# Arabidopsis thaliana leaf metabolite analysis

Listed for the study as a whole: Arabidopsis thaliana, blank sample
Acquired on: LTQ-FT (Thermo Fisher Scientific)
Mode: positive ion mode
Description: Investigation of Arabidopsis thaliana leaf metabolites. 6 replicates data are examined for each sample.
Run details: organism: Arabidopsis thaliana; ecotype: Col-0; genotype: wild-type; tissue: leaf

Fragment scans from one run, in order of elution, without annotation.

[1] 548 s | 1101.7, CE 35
strong (>30%): 665.3 1043.4
medium (5-30%): 666.3 647.3 1083.5 1084.5 485.3 892.4 1044.5 607.3 486.3 648.3 859.4 339.1

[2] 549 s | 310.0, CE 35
strong (>30%): 282.0 246.1 268.0 244.1
medium (5-30%): 245.1 247.0 204.1 201.9 281.1 283.1 267.1 209.1 280.0 177.1

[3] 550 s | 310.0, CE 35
strong (>30%): 282.0 246.0 267.9 244.0
medium (5-30%): 245.0 204.1 247.2 202.0 209.1 281.0 283.1 267.0 203.2 177.0

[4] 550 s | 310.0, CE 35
strong (>30%): 282.0 246.1 268.0 244.1
medium (5-30%): 281.2 245.1 247.1 204.0 202.0 283.1 280.0 267.1 209.1 177.1

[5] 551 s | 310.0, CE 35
strong (>30%): 282.0 267.9 246.0 244.0
medium (5-30%): 204.0 245.0 247.1 202.0 281.0 283.1 177.1 209.2 280.0
weak (<5%): 269.0

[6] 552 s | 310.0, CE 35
strong (>30%): 282.1 246.0 268.0 244.0
medium (5-30%): 245.1 204.1 247.1 281.1 202.0 280.0 209.1 283.1 267.2 177.2

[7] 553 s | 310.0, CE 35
strong (>30%): 282.0 246.0 268.0 244.0
medium (5-30%): 204.0 245.0 247.1 202.0 283.0 281.0 267.2 209.1 240.0 175.0

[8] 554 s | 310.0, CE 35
strong (>30%): 282.0 246.1 267.9 244.1
medium (5-30%): 245.1 204.0 247.2 202.0 281.0 283.1 267.1 209.1 177.0 280.0

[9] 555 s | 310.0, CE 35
strong (>30%): 282.0 267.9 246.1 244.1
medium (5-30%): 245.1 204.1 281.2 247.1 202.0 283.1 267.1 209.1 177.0 269.0

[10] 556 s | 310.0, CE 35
strong (>30%): 282.0 246.1 267.9 244.1
medium (5-30%): 245.1 204.0 281.1 202.0 267.3 247.1 283.1 209.1 177.0 174.9

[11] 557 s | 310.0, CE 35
strong (>30%): 282.0 246.1 268.0 244.1
medium (5-30%): 245.1 204.1 247.2 281.1 283.1 202.0 209.1 177.1 267.1
weak (<5%): 175.0

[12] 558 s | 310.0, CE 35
strong (>30%): 282.0 268.0 246.1 244.0
medium (5-30%): 204.1 245.1 247.1 281.2 202.0 283.0 267.0 210.1 177.1 269.0

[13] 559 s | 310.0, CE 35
strong (>30%): 282.0 267.9 246.0 244.1
medium (5-30%): 245.2 204.1 247.1 281.1 202.0 283.1 267.1 209.1 269.1 280.0

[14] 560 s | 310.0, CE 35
strong (>30%): 282.0 246.1 268.0 244.0
medium (5-30%): 247.2 245.2 204.0 281.0 283.0 202.0 267.1 269.0 209.1 177.2

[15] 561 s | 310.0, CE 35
strong (>30%): 282.0 246.0 268.0 244.1
medium (5-30%): 204.1 245.0 247.0 281.2 283.0 202.1 209.1 267.2 177.2 280.1

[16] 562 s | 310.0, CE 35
strong (>30%): 282.0 246.1 267.9 244.0
medium (5-30%): 245.2 281.2 204.0 247.2 202.0 283.0 209.1 267.1 208.2 210.3

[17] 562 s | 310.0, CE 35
strong (>30%): 282.0 267.9 246.1 244.0
medium (5-30%): 281.3 204.0 245.0 247.2 283.0 202.0 209.2 267.1 208.3 269.0

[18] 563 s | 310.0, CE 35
strong (>30%): 282.0 246.0 267.9 244.0
medium (5-30%): 245.0 204.0 247.0 281.0 202.1 283.0 209.2 177.0 267.0 208.2

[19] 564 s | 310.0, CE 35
strong (>30%): 282.0 246.0 267.9 244.1
medium (5-30%): 245.1 204.0 281.2 247.1 202.0 283.1 209.2 280.0 266.9 177.1

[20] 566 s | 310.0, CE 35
strong (>30%): 282.1 246.1 268.0 244.1
medium (5-30%): 245.1 204.1 281.3 247.1 202.1 283.1 267.1 209.1 177.2 268.9

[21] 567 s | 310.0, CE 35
strong (>30%): 282.0 246.1 267.9 244.0
medium (5-30%): 245.1 204.0 281.2 247.1 202.0 283.0 280.0 209.2 177.0 266.9

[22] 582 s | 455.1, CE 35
strong (>30%): 437.7
medium (5-30%): 437.1 358.0

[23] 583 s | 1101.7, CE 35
strong (>30%): 665.3 1043.4
medium (5-30%): 666.3 1083.5 647.3 892.3 485.3 1044.4 1084.6 648.4 486.2 891.3 607.3
weak (<5%): 859.4

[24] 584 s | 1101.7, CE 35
strong (>30%): 665.2 1043.3
medium (5-30%): 666.3 1083.5 647.3 485.2 1084.6 486.2 891.8 1044.5 648.3 607.3 339.2 892.5

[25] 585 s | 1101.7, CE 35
strong (>30%): 665.3 1043.4
medium (5-30%): 1083.6 666.3 647.2 485.3 892.4 1084.6 486.2 607.3 891.5 1044.4 648.2 504.2

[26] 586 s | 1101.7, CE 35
strong (>30%): 665.2
medium (5-30%): 1043.4 666.3 1083.7 647.2 892.3 485.2 1084.7 486.2 607.3 1044.5 648.2
weak (<5%): 891.3 834.3

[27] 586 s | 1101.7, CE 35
strong (>30%): 665.3 1043.4
medium (5-30%): 666.3 647.4 1083.7 892.4 485.3 607.4 1044.3 486.2 1084.7
weak (<5%): 339.3 632.4 648.4

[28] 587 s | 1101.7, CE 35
strong (>30%): 665.3 1043.5
medium (5-30%): 666.3 1083.6 647.2 485.3 892.5 1084.6 486.3 607.3 1044.6 648.3 339.1 504.3

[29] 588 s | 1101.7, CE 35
strong (>30%): 665.3 1043.4
medium (5-30%): 666.4 647.2 1083.5 892.3 485.2 1084.6 486.3 1044.5 607.2 891.4 648.2 339.1

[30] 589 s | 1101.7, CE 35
strong (>30%): 665.3 1043.4
medium (5-30%): 666.3 647.2 1083.6 892.4 485.3 486.3 607.3 1084.6 648.4 504.3 1044.4 891.6

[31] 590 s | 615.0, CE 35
strong (>30%): 423.0
medium (5-30%): 405.0 424.0

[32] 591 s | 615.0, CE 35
strong (>30%): 423.0
medium (5-30%): 404.9 424.1

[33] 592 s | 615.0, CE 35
strong (>30%): 423.0
medium (5-30%): 404.9 424.0

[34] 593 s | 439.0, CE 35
strong (>30%): 420.9 393.9
medium (5-30%): 421.9 395.0 420.2 403.0 333.0 418.9 377.0

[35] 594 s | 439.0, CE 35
strong (>30%): 420.8 393.9
medium (5-30%): 421.9 394.9 402.9 332.9 418.9
weak (<5%): 376.9

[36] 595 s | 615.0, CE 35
strong (>30%): 422.9
medium (5-30%): 404.9 424.1

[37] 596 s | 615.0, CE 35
strong (>30%): 422.9
medium (5-30%): 405.0 424.0

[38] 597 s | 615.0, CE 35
strong (>30%): 423.0
medium (5-30%): 404.9 424.0

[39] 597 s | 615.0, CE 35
strong (>30%): 422.9
medium (5-30%): 405.0 424.1

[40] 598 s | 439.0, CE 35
strong (>30%): 393.9 420.9
medium (5-30%): 395.0 422.0 402.9 420.0 333.0
weak (<5%): 419.0

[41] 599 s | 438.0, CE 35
strong (>30%): 393.9 420.9
medium (5-30%): 395.0 402.9 332.9 418.8

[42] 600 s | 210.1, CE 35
strong (>30%): 192.9
medium (5-30%): 175.0 194.0

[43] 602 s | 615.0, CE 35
strong (>30%): 423.0
medium (5-30%): 405.0 424.1

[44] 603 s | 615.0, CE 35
strong (>30%): 423.0
medium (5-30%): 405.0 424.1

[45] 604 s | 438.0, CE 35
strong (>30%): 393.9 420.9
medium (5-30%): 395.0 420.1 402.9
weak (<5%): 418.9 333.0

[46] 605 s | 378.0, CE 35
strong (>30%): 310.0
medium (5-30%): 309.2 308.0 311.0

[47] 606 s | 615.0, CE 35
strong (>30%): 423.0
medium (5-30%): 405.0
weak (<5%): 424.0

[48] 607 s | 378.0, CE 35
strong (>30%): 310.0
medium (5-30%): 309.2 308.0 311.0

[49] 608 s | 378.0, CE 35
strong (>30%): 310.0
medium (5-30%): 307.9 309.0 310.9

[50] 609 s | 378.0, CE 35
strong (>30%): 310.0
medium (5-30%): 309.2 308.0 311.1

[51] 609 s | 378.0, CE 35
strong (>30%): 310.0
medium (5-30%): 309.2 311.1 308.0

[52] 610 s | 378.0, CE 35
strong (>30%): 310.0
medium (5-30%): 309.2 311.1 308.0

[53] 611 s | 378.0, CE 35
strong (>30%): 310.0
medium (5-30%): 309.0 311.0 307.9

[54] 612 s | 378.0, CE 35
strong (>30%): 310.0
medium (5-30%): 309.2 311.0 308.0

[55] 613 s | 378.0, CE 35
strong (>30%): 309.9
medium (5-30%): 309.0 308.0 310.9

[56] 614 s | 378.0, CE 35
strong (>30%): 310.0
medium (5-30%): 309.1 311.1 308.0

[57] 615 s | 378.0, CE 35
strong (>30%): 310.0
medium (5-30%): 307.9 309.0 311.0

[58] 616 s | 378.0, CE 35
strong (>30%): 310.0
medium (5-30%): 309.2 311.0 307.9

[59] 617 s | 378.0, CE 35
strong (>30%): 309.9
medium (5-30%): 309.0 310.9 308.0

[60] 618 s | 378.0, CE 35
strong (>30%): 310.0
medium (5-30%): 309.0 310.9 308.0

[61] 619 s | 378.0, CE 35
strong (>30%): 310.0
medium (5-30%): 309.2 311.0 308.0

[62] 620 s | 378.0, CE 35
strong (>30%): 310.0
medium (5-30%): 309.2 308.0 311.0

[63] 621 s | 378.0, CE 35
strong (>30%): 310.0
medium (5-30%): 309.2 311.1 308.0

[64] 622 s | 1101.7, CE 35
strong (>30%): 665.3 1043.4
medium (5-30%): 666.3 647.2 1083.5 486.2 892.3 485.3 1084.6 607.4 1044.4 834.5
weak (<5%): 632.3 514.3

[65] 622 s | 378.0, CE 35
strong (>30%): 310.0
medium (5-30%): 309.0 311.1 308.0

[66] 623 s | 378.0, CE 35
strong (>30%): 310.0
medium (5-30%): 309.1 307.9 311.0

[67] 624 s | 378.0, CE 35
strong (>30%): 310.0
medium (5-30%): 309.3 310.9 308.0

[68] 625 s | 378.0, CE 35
strong (>30%): 310.0
medium (5-30%): 309.2 311.1 308.0

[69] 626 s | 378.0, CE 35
strong (>30%): 310.0
medium (5-30%): 309.2 308.0 311.0

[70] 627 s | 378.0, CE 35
strong (>30%): 310.0
medium (5-30%): 309.2 308.0 311.0

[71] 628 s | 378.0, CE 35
strong (>30%): 310.0
medium (5-30%): 309.2 308.1 311.0

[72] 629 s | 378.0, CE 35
strong (>30%): 310.0
medium (5-30%): 309.2 308.0 311.0

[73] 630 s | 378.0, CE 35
strong (>30%): 309.9
medium (5-30%): 309.0 311.0 307.9

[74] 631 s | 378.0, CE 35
strong (>30%): 310.0
medium (5-30%): 309.2 308.0 311.0

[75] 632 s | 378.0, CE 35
strong (>30%): 310.0
medium (5-30%): 309.2 311.0 308.0

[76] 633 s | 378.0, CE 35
strong (>30%): 310.0
medium (5-30%): 309.2 308.0 311.0

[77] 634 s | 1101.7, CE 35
strong (>30%): 665.2 1043.4
medium (5-30%): 666.2 647.3 1083.5 1084.6 485.2 892.4 607.3 486.1 1044.5 648.3 891.5
weak (<5%): 339.3

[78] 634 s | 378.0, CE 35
strong (>30%): 310.0
medium (5-30%): 309.2 308.0 311.0

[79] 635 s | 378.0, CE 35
strong (>30%): 310.0
medium (5-30%): 309.2 311.1 308.1

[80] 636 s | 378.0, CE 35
strong (>30%): 310.0
medium (5-30%): 309.1 311.0 308.0

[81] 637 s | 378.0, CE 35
strong (>30%): 310.0
medium (5-30%): 309.2 308.0 311.1

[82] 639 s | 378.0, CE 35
strong (>30%): 310.0
medium (5-30%): 309.2 310.9 308.0

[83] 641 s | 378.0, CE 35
strong (>30%): 310.0
medium (5-30%): 309.2 308.0 311.0

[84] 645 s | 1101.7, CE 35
strong (>30%): 665.3 1043.4
medium (5-30%): 666.3 1083.6 647.3 485.3 892.2 1084.6 607.3 486.2 504.3 648.3 1044.4 339.1

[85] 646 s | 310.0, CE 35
strong (>30%): 212.1 280.0 244.0 265.9
medium (5-30%): 202.1 175.0 245.0 281.0 209.2 193.0 267.0 208.1

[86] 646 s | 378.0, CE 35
strong (>30%): 310.0
medium (5-30%): 308.0 309.1 311.1

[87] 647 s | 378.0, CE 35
strong (>30%): 310.0
medium (5-30%): 309.2 311.0 308.0

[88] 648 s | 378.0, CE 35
strong (>30%): 310.0
medium (5-30%): 309.1 308.0 311.0

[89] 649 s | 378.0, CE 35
strong (>30%): 310.0
medium (5-30%): 309.2 308.0 311.1

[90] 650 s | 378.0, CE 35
strong (>30%): 310.0
medium (5-30%): 309.2 311.1 308.0

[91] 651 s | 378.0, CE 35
strong (>30%): 309.9
medium (5-30%): 309.2 310.9 308.0
